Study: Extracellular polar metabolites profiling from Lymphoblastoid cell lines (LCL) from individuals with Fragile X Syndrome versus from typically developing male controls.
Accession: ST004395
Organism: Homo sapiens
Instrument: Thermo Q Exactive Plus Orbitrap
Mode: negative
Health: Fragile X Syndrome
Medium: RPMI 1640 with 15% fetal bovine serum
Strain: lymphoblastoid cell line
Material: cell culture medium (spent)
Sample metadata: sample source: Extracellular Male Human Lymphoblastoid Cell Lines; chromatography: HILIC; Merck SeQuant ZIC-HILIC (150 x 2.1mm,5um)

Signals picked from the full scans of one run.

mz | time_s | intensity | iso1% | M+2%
160.051 | 499 | 2.1e5 | - | -
202.073 | 499 | 2.0e5 | - | -
184.062 | 499 | 1.8e5 | - | -
208.984 | 499 | 1.6e5 | - | -
84.044 | 499 | 1.6e5 | - | -
138.066 | 499 | 1.5e5 | - | -
196.062 | 499 | 1.3e5 | - | -
135.055 | 499 | 1.3e5 | - | -
185.082 | 499 | 1.2e5 | - | -
174.078 | 499 | 1.2e5 | - | -
77.968 | 499 | 1.1e5 | - | -
120.019 | 499 | 1.1e5 | - | -
226.073 | 499 | 9.8e4 | - | -
201.965 | 499 | 9.6e4 | - | -
241.084 | 499 | 8.9e4 | - | -
271.004 | 499 | 8.5e4 | - | -
243.100 | 499 | 8.3e4 | - | -
332.115 | 499 | 8.3e4 | - | -
255.100 | 499 | 8.2e4 | - | -
213.078 | 499 | 8.1e4 | - | -
205.072 | 499 | 7.5e4 | - | -
138.030 | 499 | 7.5e4 | - | -
141.066 | 499 | 7.3e4 | - | -
252.100 | 499 | 7.0e4 | - | -
240.089 | 499 | 6.8e4 | - | -
108.032 | 499 | 6.6e4 | - | -
223.073 | 499 | 6.2e4 | - | -
253.084 | 499 | 6.1e4 | - | -
349.046 | 499 | 5.4e4 | - | -
230.067 | 499 | 5.3e4 | - | -
356.150 | 499 | 5.2e4 | - | -
270.111 | 499 | 5.0e4 | - | -
329.087 | 499 | 5.0e4 | - | -
278.116 | 499 | 4.9e4 | - | -
290.952 | 499 | 4.1e4 | - | -
409.041 | 500 | 4.7e4 | - | -
95.979 | 501 | 4.0e5 | - | -
101.932 | 501 | 2.6e5 | - | -
311.110 | 501 | 2.3e5 | - | -
347.051 | 501 | 1.5e5 | - | -
191.019 | 501 | 1.5e5 | - | -
98.938 | 501 | 1.4e5 | - | -
188.056 | 501 | 1.3e5 | - | -
99.055 | 501 | 1.0e5 | - | -
164.975 | 501 | 9.2e4 | - | -
180.066 | 501 | 8.3e4 | - | -
174.066 | 501 | 8.1e4 | - | -
649.216 | 501 | 7.2e4 | - | -
170.045 | 501 | 7.1e4 | - | -
97.057 | 501 | 6.8e4 | - | -
128.047 | 501 | 6.4e4 | - | -
330.024 | 501 | 4.3e4 | - | -
96.976 | 502 | 2.7e5 | - | -
132.922 | 502 | 2.6e5 | - | -
116.920 | 502 | 2.1e5 | - | -
291.131 | 502 | 1.5e5 | - | -
145.117 | 502 | 1.5e5 | - | -
333.035 | 502 | 1.4e5 | - | -
124.039 | 502 | 1.1e5 | - | -
201.997 | 502 | 1.1e5 | - | -
145.078 | 502 | 9.4e4 | - | -
290.088 | 502 | 9.3e4 | - | -
278.043 | 502 | 7.9e4 | - | -
105.018 | 502 | 5.0e4 | - | -
607.228 | 502 | 5.0e4 | 21 | -
219.175 | 502 | 4.6e4 | - | -
244.987 | 502 | 3.6e5 | - | -
342.035 | 502 | 4.2e4 | - | -
99.924 | 504 | 2.6e5 | - | -
183.986 | 504 | 1.8e5 | - | -
319.027 | 504 | 1.4e5 | - | -
126.018 | 504 | 1.1e5 | - | -
99.948 | 504 | 9.9e4 | - | -
176.071 | 504 | 8.7e4 | - | -
187.097 | 504 | 8.5e4 | - | -
102.931 | 504 | 7.6e4 | - | -
96.984 | 504 | 7.6e4 | - | -
180.991 | 504 | 6.3e4 | - | -
115.050 | 504 | 5.7e4 | - | -
635.200 | 504 | 4.1e4 | - | -
479.104 | 504 | 1.2e5 | - | -
647.156 | 504 | 5.8e4 | 42 | 37
145.056 | 505 | 3.0e5 | - | -
108.044 | 505 | 7.6e4 | - | -
188.103 | 505 | 7.4e4 | - | -
138.019 | 505 | 6.8e4 | - | -
480.103 | 505 | 6.5e4 | - | -
265.020 | 505 | 6.2e4 | - | -
169.970 | 505 | 5.7e4 | - | -
203.020 | 505 | 5.5e4 | - | -
335.031 | 505 | 5.2e4 | - | -
137.891 | 505 | 5.2e4 | - | -
481.100 | 505 | 4.7e4 | - | -
255.114 | 505 | 4.7e4 | - | -
487.179 | 505 | 1.5e5 | 20 | -
464.026 | 505 | 4.1e4 | 21 | 37
452.096 | 506 | 3.4e5 | 21 | 10
253.987 | 506 | 2.0e5 | - | -
204.976 | 506 | 1.8e5 | - | -
186.981 | 506 | 1.6e5 | - | -
467.149 | 506 | 1.4e5 | 18 | -
132.042 | 506 | 9.9e4 | - | -
191.986 | 506 | 9.0e4 | - | -
132.029 | 506 | 8.8e4 | - | -
178.050 | 506 | 7.4e4 | - | -
212.094 | 506 | 5.9e4 | - | -
211.073 | 506 | 5.5e4 | - | -
293.099 | 506 | 5.5e4 | - | -
231.006 | 506 | 4.6e4 | - | -
185.118 | 506 | 4.4e4 | - | -
150.959 | 506 | 4.2e4 | - | -
168.970 | 508 | 3.4e5 | - | -
111.019 | 508 | 1.8e5 | - | -
260.971 | 508 | 1.1e5 | - | -
131.040 | 508 | 6.8e4 | - | -
117.054 | 508 | 6.6e4 | - | -
284.980 | 508 | 5.8e4 | - | -
120.019 | 508 | 5.0e4 | - | -
158.081 | 508 | 4.9e4 | - | -
465.089 | 508 | 4.6e4 | 47 | 41
94.992 | 508 | 4.5e4 | - | -
110.043 | 508 | 4.5e4 | - | -
453.133 | 508 | 8.2e4 | 11 | -
321.079 | 509 | 7.3e4 | - | -
243.062 | 509 | 5.5e4 | - | -
112.998 | 509 | 5.2e4 | - | -
270.964 | 509 | 4.0e4 | - | -
473.163 | 510 | 9.5e4 | 17 | -
131.035 | 511 | 4.0e5 | - | -
121.051 | 511 | 2.9e5 | - | -
130.040 | 511 | 2.1e5 | - | -
153.027 | 511 | 1.9e5 | - | -
404.105 | 511 | 1.1e5 | - | -
133.040 | 511 | 8.6e4 | - | -
146.035 | 511 | 8.2e4 | - | -
133.059 | 511 | 7.2e4 | - | -
200.093 | 511 | 6.1e4 | - | -
183.067 | 511 | 6.1e4 | - | -
207.036 | 511 | 5.8e4 | - | -
305.012 | 511 | 5.1e4 | - | -
265.083 | 511 | 4.7e4 | - | -
146.965 | 512 | 3.1e5 | - | -
147.067 | 512 | 1.2e5 | - | -
216.089 | 512 | 8.5e4 | - | -
158.046 | 512 | 7.5e4 | - | -
341.109 | 512 | 7.2e4 | - | -
193.020 | 512 | 7.0e4 | - | -
91.930 | 512 | 6.8e4 | - | -
74.992 | 512 | 5.7e4 | - | -
158.071 | 512 | 4.4e4 | - | -
300.081 | 514 | 1.3e5 | 15 | -
172.957 | 514 | 8.6e4 | - | -
322.063 | 514 | 6.7e4 | - | -
90.922 | 514 | 5.8e4 | - | -
336.079 | 514 | 5.2e4 | - | -
314.097 | 514 | 7.4e4 | - | -
310.077 | 514 | 4.5e4 | - | -
324.094 | 515 | 1.5e5 | 19 | 11
161.913 | 515 | 1.1e5 | - | -
238.870 | 515 | 1.0e5 | - | -
236.870 | 515 | 5.9e4 | - | -
242.873 | 515 | 5.8e4 | - | -
316.890 | 515 | 5.3e4 | - | -
239.871 | 515 | 5.1e4 | - | -
231.023 | 517 | 2.0e5 | 3 | -
208.020 | 517 | 9.7e4 | - | -
196.903 | 518 | 1.3e5 | - | -
92.928 | 518 | 8.4e4 | - | -
257.034 | 518 | 7.2e4 | - | -
94.037 | 518 | 5.7e4 | - | -
196.909 | 518 | 5.5e4 | - | -
126.030 | 518 | 5.1e4 | - | -
441.035 | 518 | 4.2e4 | - | -
394.134 | 519 | 1.1e5 | 16 | -
286.060 | 519 | 7.1e4 | - | -
177.040 | 519 | 6.7e4 | - | -
248.973 | 519 | 5.6e4 | - | -
198.957 | 519 | 4.5e4 | - | -
416.117 | 520 | 4.2e4 | - | -
159.067 | 521 | 4.0e5 | - | -
130.040 | 521 | 4.0e5 | - | -
133.051 | 521 | 3.9e5 | - | -
163.062 | 521 | 3.8e5 | - | -
186.078 | 521 | 3.7e5 | - | -
175.062 | 521 | 3.4e5 | - | -
146.038 | 521 | 3.3e5 | - | -
147.067 | 521 | 2.8e5 | - | -
172.062 | 521 | 2.3e5 | - | -
144.056 | 521 | 2.2e5 | - | -
162.066 | 521 | 2.1e5 | - | -
187.062 | 521 | 2.1e5 | - | -
173.082 | 521 | 2.0e5 | - | -
149.046 | 521 | 2.0e5 | - | -
210.078 | 521 | 1.9e5 | - | -
160.051 | 521 | 1.9e5 | - | -
146.034 | 521 | 1.9e5 | - | -
177.077 | 521 | 1.8e5 | - | -
190.073 | 521 | 1.7e5 | - | -
216.088 | 521 | 1.7e5 | - | -
214.073 | 521 | 1.6e5 | - | -
